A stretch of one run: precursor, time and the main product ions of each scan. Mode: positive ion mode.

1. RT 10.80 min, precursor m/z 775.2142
760.521;46  760.176;37  737.503;53  712.488;39  712.157;38  711.813;58  711.481;56  697.468;41  697.138;79  696.811;100  621.423;40  554.371;43  526.350;38  525.354;40  496.331;61  467.318;69  453.301;46  438.289;54  409.270;80  396.244;54  374.236;41  117.096;53

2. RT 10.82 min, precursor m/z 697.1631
679.464;87  651.435;67  621.421;85  563.378;65  511.339;79  505.338;71  482.316;88  477.305;63  467.313;76  453.298;93  447.295;100  438.291;72  424.274;61  419.265;64  409.269;71  395.254;70  389.254;83  380.249;65  117.095;95  99.085;60

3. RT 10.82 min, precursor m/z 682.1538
680.468;29  679.463;66  679.204;60  678.951;100  678.784;18  678.701;85  678.459;50  667.941;19  663.458;33  663.125;40  662.791;29  621.424;16  563.381;22  505.337;22  489.317;15  447.291;24  438.288;23  431.282;15  389.253;21  175.138;24  117.095;30  115.081;17

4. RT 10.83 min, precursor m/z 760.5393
758.763;56  758.514;94  758.013;53  757.182;58  741.175;65  740.838;58  737.506;69  712.160;56  711.821;100  711.487;60  697.479;65  697.145;87  696.817;60  511.337;60  504.333;61  475.306;57  468.305;50  461.287;65  446.283;52  403.253;65  133.089;59  117.094;68

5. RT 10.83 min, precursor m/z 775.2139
769.485;51  760.849;69  760.517;88  760.183;62  737.507;52  711.487;52  697.475;100  697.148;85  696.802;74  563.382;49  525.361;56  505.340;61  496.335;74  483.307;60  467.306;85  454.287;54  447.295;64  438.292;63  409.273;60  389.256;49  175.136;55  117.095;56

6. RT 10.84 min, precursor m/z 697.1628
679.462;67  651.430;55  621.418;76  482.317;72  467.313;67  453.293;100  447.296;70  424.277;77  409.267;63  389.253;58

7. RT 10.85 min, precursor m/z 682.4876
680.974;60  680.720;84  680.466;54  679.460;100  679.205;76  678.953;71  678.705;38  621.422;51  563.381;41  518.343;37  505.334;37  496.333;48  489.322;36  467.310;59  460.304;41  447.299;45  438.288;49  431.284;40  409.269;45  389.253;39  175.136;45  117.095;69

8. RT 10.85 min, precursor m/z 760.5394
758.516;80  758.262;69  758.016;75  711.480;50  697.473;71  697.147;74  696.806;85  648.444;67  648.112;52  519.337;53  505.335;51  497.324;58  490.315;100  468.301;59  461.292;75  453.290;56  447.294;69  410.264;63  380.246;67  157.127;63  117.095;53  115.080;54

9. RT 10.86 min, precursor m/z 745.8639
742.173;32  726.741;22  726.495;62  726.163;56  709.471;23  704.222;26  697.815;26  697.474;61  697.145;100  696.803;57  621.422;23  540.362;28  482.319;24  468.301;30  467.309;23  453.796;22  453.298;27  439.282;23  331.208;25  157.127;30  147.108;22  117.094;31

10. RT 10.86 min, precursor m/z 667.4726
665.450;6  664.458;15  664.121;19  663.789;28  649.111;12  648.781;52  648.445;100  648.112;68  621.421;9  563.377;9  525.357;7  505.333;7  496.331;8  467.309;7  447.293;12  438.285;17  409.271;9  389.251;7  380.251;7  371.247;6  313.200;7  108.090;7

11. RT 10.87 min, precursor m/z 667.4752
664.438;14  664.125;16  663.787;24  649.117;19  648.778;52  648.443;100  648.108;86  621.420;14  563.376;14  525.350;14  505.337;19  496.338;12  467.311;13  447.299;25  438.285;11  409.269;15  389.253;15  380.254;18  186.127;11  175.137;16  117.094;24

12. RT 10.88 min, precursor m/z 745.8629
726.491;81  726.158;50  704.471;55  697.814;50  697.476;71  697.143;100  696.810;76  682.467;60  679.462;46  584.389;49  563.375;47  497.318;61  468.304;53  467.814;43  460.300;52  453.295;42  446.288;47  424.272;53  410.263;57  409.265;43  157.125;48  117.095;66

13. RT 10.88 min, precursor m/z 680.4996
678.952;31  678.702;45  678.456;46  678.210;64  678.129;19  677.960;94  677.799;25  677.709;100  677.459;100  621.420;12  563.382;13  505.336;18  489.326;15  460.304;20  447.295;17  433.278;16  431.281;18  409.273;13  389.251;19  380.250;13  175.137;14  117.095;17

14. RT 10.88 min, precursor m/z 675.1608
547.368;46  525.352;53  518.847;45  518.344;69  505.337;45  496.335;67  489.323;74  467.312;81  460.300;96  447.296;64  438.795;53  438.290;74  433.277;79  431.790;48  431.282;89  409.270;81  402.263;78  389.251;100  380.247;65  373.240;70  175.137;43  117.096;63

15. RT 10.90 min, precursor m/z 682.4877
680.969;59  680.724;75  680.467;60  679.459;100  665.445;59  621.420;76  607.406;53  563.378;62  505.338;54  491.324;57  489.326;55  460.306;52  447.295;69  433.278;65  431.286;67  409.270;64  402.262;67

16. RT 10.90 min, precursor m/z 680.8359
678.954;25  678.706;32  678.456;42  678.212;37  677.961;76  677.797;20  677.710;100  677.459;56  665.448;14  621.420;15  607.402;11  563.376;13  505.335;13  496.334;11  489.322;17  467.313;14  460.302;14  447.295;23  438.291;17  433.276;15  431.281;15  117.096;14

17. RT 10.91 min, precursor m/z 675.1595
547.362;36  518.346;49  505.339;37  496.335;37  489.825;35  489.326;68  467.811;38  467.310;54  460.306;100  447.296;49  438.791;49  438.290;90  433.278;57  431.788;43  431.281;82  409.267;75  402.262;67  389.256;56  380.247;54  373.243;39  175.136;41  117.096;59

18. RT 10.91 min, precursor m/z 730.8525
728.498;36  727.159;74  714.972;32  712.156;38  711.819;77  711.484;87  683.134;45  682.790;48  682.472;91  682.135;100  679.462;35  563.378;44  540.361;30  504.330;37  475.304;40  431.287;39  417.268;47  388.248;30  380.241;35  233.182;34  117.097;32  115.080;34

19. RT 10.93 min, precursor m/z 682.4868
680.967;74  680.722;83  680.469;81  679.459;100  665.450;61  621.419;64  505.336;90  489.325;63  467.312;62  460.306;79  447.295;90  438.291;68  431.282;79  409.271;62  117.096;59

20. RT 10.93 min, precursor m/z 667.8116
648.448;40  648.110;47  621.421;71  563.380;66  525.353;48  505.336;92  496.837;40  496.332;70  467.812;41  467.313;100  447.294;94  438.791;54  438.289;99  409.269;79  389.253;75  380.248;73  233.179;50  175.138;42  117.096;61

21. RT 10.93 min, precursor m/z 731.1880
728.248;59  728.002;38  711.827;42  711.487;56  695.460;43  682.805;60  682.471;100  682.134;63  679.457;51  563.375;39  533.350;39  505.333;46  504.330;45  482.320;36  475.309;50  467.308;49  447.295;41  389.255;37  175.137;35  157.127;36  157.107;39  117.095;46

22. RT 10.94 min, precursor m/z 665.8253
663.451;96  663.120;100  662.952;36  662.788;77  662.706;44  621.420;71  563.378;46  525.352;46  505.338;78  496.332;75  467.814;42  467.312;74  447.294;94  438.792;33  438.292;63  409.270;56  389.254;72  380.249;68  313.203;40  233.178;34  175.139;40  117.097;49

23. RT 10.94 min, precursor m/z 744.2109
741.502;47  741.168;84  740.836;100  740.495;96  737.503;26  682.457;20  682.137;23  667.792;21  621.415;18  613.906;19  584.392;18  526.842;23  526.345;27  525.355;18  497.326;37  496.328;20  468.307;22  467.305;25  447.292;23  438.289;19  409.268;21  157.128;18

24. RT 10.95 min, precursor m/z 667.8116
621.420;96  563.378;65  525.350;54  505.336;86  496.334;60  467.810;49  467.312;100  447.294;99  438.792;53  438.291;98  409.270;94  389.253;87  380.248;76  371.243;50  175.138;49  117.096;65

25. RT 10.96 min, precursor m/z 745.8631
739.481;52  737.505;55  731.170;59  730.832;100  682.462;67  682.128;64  679.459;54  667.792;57  563.374;58  555.362;50  526.347;58  505.339;64  497.328;63  468.307;69  447.291;59  439.284;51  438.293;67  410.261;72  409.774;52  389.252;56  381.242;51  175.137;60

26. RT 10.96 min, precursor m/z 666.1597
663.449;45  663.117;58  662.782;40  621.419;67  563.377;62  525.353;30  505.337;67  496.333;61  467.811;33  467.314;61  447.294;100  438.792;39  438.291;74  409.771;30  409.269;71  389.253;69  380.250;56  331.212;36  313.201;34  175.137;31  157.108;40  117.096;34

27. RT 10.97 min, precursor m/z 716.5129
714.982;84  714.734;82  714.483;100  714.234;87  713.980;72  697.815;19  697.475;27  697.140;45  696.807;53  682.456;16  668.460;21  668.123;36  667.793;54  667.460;42  621.416;19  563.383;17  438.287;19  233.181;20  175.138;16  117.097;21  87.049;28  86.101;16

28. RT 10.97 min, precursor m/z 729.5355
727.153;20  726.828;51  726.492;100  726.228;25  726.156;64  725.976;21  725.820;33  725.736;23  682.469;43  682.130;34  679.459;21  621.418;30  591.393;23  533.347;21  505.335;21  504.326;24  475.311;31  447.290;24  446.286;26  417.268;22  409.271;20  175.136;19

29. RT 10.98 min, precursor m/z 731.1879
682.469;94  621.421;78  563.380;81  525.354;70  505.334;95  504.834;60  504.333;95  475.307;67  447.294;82  446.286;100  438.292;59  417.269;75  409.271;91  405.249;64  389.253;82

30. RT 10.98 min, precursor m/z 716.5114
714.975;62  714.736;57  714.486;100  714.237;87  713.981;59  697.473;19  697.147;36  696.809;28  679.467;19  668.131;41  667.796;52  667.457;42  621.421;21  563.378;18  511.336;19  482.312;23  467.303;18  447.291;22  438.288;20  380.248;20  157.126;24  117.095;21

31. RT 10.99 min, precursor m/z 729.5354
727.503;30  726.828;58  726.490;85  726.156;100  725.820;79  682.463;49  682.132;32  667.461;29  621.418;30  563.378;45  562.375;28  533.358;30  505.335;34  504.331;50  475.308;51  447.292;48  446.288;35  389.256;30  380.252;38  359.226;30  186.127;29  175.137;34

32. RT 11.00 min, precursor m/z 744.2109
741.502;56  741.245;28  741.169;74  740.990;46  740.835;82  740.742;39  740.497;100  737.500;39  716.823;25  716.487;42  716.153;26  682.467;33  668.127;28  667.800;40  667.461;58  526.341;31  497.317;28  468.304;43  439.783;29  439.283;52  409.271;33  389.253;28

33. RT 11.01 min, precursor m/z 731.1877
728.502;82  682.468;67  679.456;81  667.795;75  563.379;96  562.378;64  533.349;80  505.335;83  504.333;100  496.333;76  475.306;75  467.317;75  447.291;82  446.291;94  438.291;82  417.268;68  409.268;75  389.255;92  388.249;73  117.095;76

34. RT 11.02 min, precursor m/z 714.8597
712.489;42  712.145;62  711.821;100  711.486;66  709.463;29  679.461;38  668.458;29  668.127;62  667.790;95  667.460;88  621.414;28  511.339;42  496.831;24  482.822;30  482.315;49  447.299;29  424.779;25  424.277;36  409.269;37  389.254;40  380.250;33  117.096;43

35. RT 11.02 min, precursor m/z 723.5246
721.814;21  721.473;14  702.145;15  701.819;22  701.481;22  668.794;16  668.461;35  668.128;93  667.793;100  667.457;79  504.829;11  475.308;17  467.308;15  447.295;17  446.287;15  438.293;12  417.267;13  409.269;13  389.253;12  388.241;12  380.251;14  117.095;14

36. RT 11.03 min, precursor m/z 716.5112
714.983;42  714.733;73  714.485;100  714.233;96  713.988;62  679.462;34  668.128;50  667.794;66  667.459;30  621.417;33  563.377;33  505.332;35  496.332;32  482.317;42  467.309;44  453.294;39  447.294;40  438.292;36  424.274;36  419.264;30  409.268;34  389.255;32

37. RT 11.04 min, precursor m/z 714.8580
712.160;45  711.824;72  711.480;44  709.477;47  679.460;35  668.127;36  667.792;100  667.457;80  651.433;37  540.362;38  511.344;46  496.330;34  467.316;51  453.298;46  447.296;52  438.290;36  424.275;60  419.266;43  409.270;46  395.255;53  389.254;46  117.095;58

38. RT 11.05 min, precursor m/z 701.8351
699.976;39  699.728;34  699.483;54  699.230;44  698.981;28  698.489;18  683.143;16  682.805;51  682.463;100  682.208;20  682.135;85  681.953;20  679.458;16  563.379;17  505.338;22  467.311;18  447.299;21  389.257;17  380.757;17  132.106;25  117.097;25  108.092;25

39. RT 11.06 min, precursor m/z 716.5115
714.987;46  714.735;61  714.486;76  714.235;100  713.981;79  679.459;31  668.127;43  667.794;35  667.455;41  621.420;36  540.360;37  511.338;34  482.317;43  477.307;33  467.310;44  453.294;32  438.291;37  424.275;56  419.265;32  395.254;39  380.250;44  117.095;45

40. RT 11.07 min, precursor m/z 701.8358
699.973;28  699.723;26  699.480;46  699.233;47  698.969;33  698.497;23  682.806;51  682.692;24  682.466;100  682.205;29  682.128;63  681.948;25  679.472;26  621.425;34  563.383;26  505.330;24  496.331;31  489.322;29  431.277;22  389.255;34  132.106;49  117.095;35

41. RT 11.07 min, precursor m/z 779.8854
760.515;41  731.504;32  731.159;68  730.826;76  716.829;70  716.488;93  716.156;70  668.124;62  667.791;100  667.451;72  496.337;37  467.303;37  461.296;33  447.299;41  439.277;31  431.283;40  424.271;57  409.266;27  186.127;27  157.129;51  133.092;27  117.095;29

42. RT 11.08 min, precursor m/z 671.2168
669.128;6  668.795;16  668.460;41  668.125;90  667.791;100  667.457;24

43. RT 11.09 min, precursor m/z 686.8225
683.805;9  683.467;19  683.134;27  682.795;7  679.452;5  671.449;5  671.199;10  668.460;20  668.125;54  667.791;100  667.456;95  666.949;4  505.329;6  438.290;4  409.270;4  380.247;5  117.097;5

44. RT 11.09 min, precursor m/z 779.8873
765.182;35  739.470;36  737.506;51  731.823;45  731.506;61  731.162;58  730.834;38  716.826;40  716.498;100  716.153;60  701.816;67  701.483;52  668.118;38  667.791;81  667.448;63  635.412;36  621.422;38  606.394;35  577.377;37  548.356;56  482.818;37  424.274;34

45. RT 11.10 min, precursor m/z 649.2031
647.427;100  646.964;24  646.468;58  645.925;35  645.682;33  621.418;31  613.401;31  591.386;24  583.383;33  555.368;23  548.350;25  505.332;30  454.287;29  447.298;28  421.242;26  389.254;24  177.117;24  176.072;24  175.136;41  117.093;23  99.088;26  87.049;29

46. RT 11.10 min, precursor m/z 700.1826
697.997;37  697.810;47  697.481;100  697.212;66  697.141;60  696.961;61  696.813;61  696.715;67  682.463;37  665.441;40  621.421;49  518.337;42  505.335;50  496.329;35  489.328;56  467.311;54  460.301;40  447.294;43  431.285;44  402.265;34  389.255;38  117.096;38

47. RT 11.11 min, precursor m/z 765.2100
762.514;22  762.005;37  761.761;43  747.504;23  745.842;31  745.506;30  717.153;60  716.821;92  716.491;100  716.156;80  702.146;22  701.819;42  668.130;23  667.795;28  667.461;24  533.349;23  525.358;23  518.339;23  460.294;24  438.287;23  175.135;23  108.090;23

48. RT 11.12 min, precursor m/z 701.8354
699.476;93  699.220;56  679.463;72  665.442;63  621.416;67  563.380;70  547.365;57  505.340;68  496.332;70  491.321;58  467.309;86  460.301;76  447.291;77  438.790;59  438.291;100  431.282;78  409.273;75  402.264;89  389.253;68  380.754;59  373.242;63  117.094;67

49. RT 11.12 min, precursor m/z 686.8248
683.472;15  683.132;26  679.460;16  671.188;9  670.946;14  668.457;24  668.125;46  667.789;100  667.453;82  666.955;9  621.415;11  563.373;9  505.319;9  496.332;13  467.814;13  467.309;25  447.295;16  438.291;16  409.268;18  389.254;13  380.251;11  186.127;14

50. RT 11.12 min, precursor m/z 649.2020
647.439;80  646.968;36  646.452;62  646.177;32  645.929;100  645.687;29  645.435;34  563.377;29  519.341;33  512.827;29  512.680;27  490.312;28  475.812;34  469.289;35  467.309;46  455.796;28  447.295;46  439.286;29  206.143;31  137.110;42  117.097;69  115.079;37

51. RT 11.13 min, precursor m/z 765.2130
762.274;35  762.013;61  761.758;41  750.508;33  739.491;34  717.157;65  716.827;100  716.491;70  716.151;46  701.818;52  701.476;62  584.383;43  555.373;34  518.343;54  511.332;37  497.314;57  468.310;42  439.281;35  438.284;42  417.259;38  157.127;48  117.096;46

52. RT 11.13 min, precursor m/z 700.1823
697.484;53  697.210;74  697.140;41  696.961;95  696.806;35  696.716;100  679.462;52  665.446;43  621.412;44  563.381;34  496.334;35  491.321;37  489.323;41  467.312;46  447.296;50  438.289;47  431.279;53  409.268;47  402.259;35  389.252;50  175.137;45  117.094;34

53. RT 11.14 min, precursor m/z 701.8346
699.482;70  699.225;68  679.457;63  665.446;57  621.419;58  518.344;73  505.333;62  489.321;100  467.311;92  460.304;74  447.291;82  438.289;64  433.280;70  431.280;83  409.268;62  402.262;68  389.253;72  373.240;67

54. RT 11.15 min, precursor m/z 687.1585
685.453;40  679.458;39  671.453;20  668.457;25  668.127;60  667.789;99  667.452;100  621.412;29  563.375;40  505.336;29  496.330;35  467.809;26  467.310;40  447.294;52  438.789;21  438.291;55  409.269;32  389.255;32  380.251;25  351.226;21  175.135;20  117.094;28

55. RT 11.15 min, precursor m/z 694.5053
692.963;70  692.713;50  692.473;100  692.222;93  691.968;41  547.364;39  525.351;48  518.347;45  496.335;71  489.324;65  467.812;39  467.311;68  460.303;68  447.295;72  438.788;37  438.288;79  433.281;45  431.282;74  409.268;49  402.261;69  380.247;39  117.096;47

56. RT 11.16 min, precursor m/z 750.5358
747.494;29  747.252;60  746.990;25  731.505;39  731.160;89  730.824;61  707.453;33  702.476;72  702.148;92  701.813;100  701.474;100  687.128;36  667.457;25  505.340;31  475.304;32  447.296;26  438.291;28  417.770;24  417.269;31  388.251;27  380.254;26  157.125;25

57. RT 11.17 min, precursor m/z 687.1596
685.455;83  680.464;31  679.460;62  668.126;40  667.787;100  667.456;75  621.418;68  563.377;46  525.352;43  505.336;51  496.331;51  467.812;32  467.309;73  447.294;54  438.293;83  409.771;36  409.270;74  389.254;58  380.249;60  313.203;45  175.138;44  117.095;51

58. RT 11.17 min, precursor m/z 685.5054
683.132;21  682.803;51  682.699;20  682.462;100  682.201;33  682.130;52  681.948;27  679.458;32  667.468;23  621.418;35  563.377;21  554.376;21  525.856;19  525.350;21  505.336;33  467.810;22  467.309;35  447.295;45  438.290;34  409.268;31  389.253;25  380.249;22

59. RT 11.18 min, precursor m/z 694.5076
692.965;65  692.718;40  692.466;72  692.220;100  691.970;49  525.354;43  518.343;41  489.827;43  489.319;43  467.313;38  460.305;53  447.294;36  438.291;73  433.277;36  431.279;56  409.266;40  402.262;66  380.247;40  375.236;34  373.242;43  175.136;41  117.095;51

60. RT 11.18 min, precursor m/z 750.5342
748.538;43  747.514;38  747.257;48  737.500;35  731.500;66  702.484;58  702.150;87  701.804;100  701.483;95  687.472;43  687.141;41  667.461;46  563.377;48  533.347;39  482.326;37  475.300;46  447.292;42  438.798;43  438.289;40  409.262;61  380.750;38  117.093;37

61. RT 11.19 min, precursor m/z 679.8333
677.962;42  677.713;39  677.454;55  621.424;27  563.377;30  554.372;29  525.357;44  505.336;37  496.833;30  496.333;64  467.812;53  467.314;89  447.294;56  438.793;47  438.290;100  409.771;35  409.268;89  389.254;44  380.248;50  351.224;24  186.130;25  117.096;27

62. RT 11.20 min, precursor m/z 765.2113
762.013;49  750.511;43  750.178;42  737.497;47  716.499;43  702.155;46  701.812;49  701.476;64  687.478;69  687.137;100  686.807;56  584.385;42  526.342;54  497.320;62  468.306;62  467.312;44  447.298;50  438.293;47  410.266;39  409.771;41  133.090;45  117.095;43

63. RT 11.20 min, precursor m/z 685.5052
682.806;35  682.464;100  682.204;39  682.136;49  679.466;79  622.418;30  621.416;62  563.380;56  525.354;53  505.336;62  496.834;31  496.332;67  467.812;39  467.311;58  447.294;73  438.792;39  438.290;69  409.270;76  389.253;70  380.250;76  351.229;32  117.095;33

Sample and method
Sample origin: Mus musculus
Instrument: impact
Material: feces
Health: healthy
Infection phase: post
Treatment: uninfected control
Extract: 50% methanol
Method: LC-MS C18 positive ESI, maXis Impact
Time: day 24 post-infection
Latitude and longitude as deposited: 32.84 N, 117.26 W
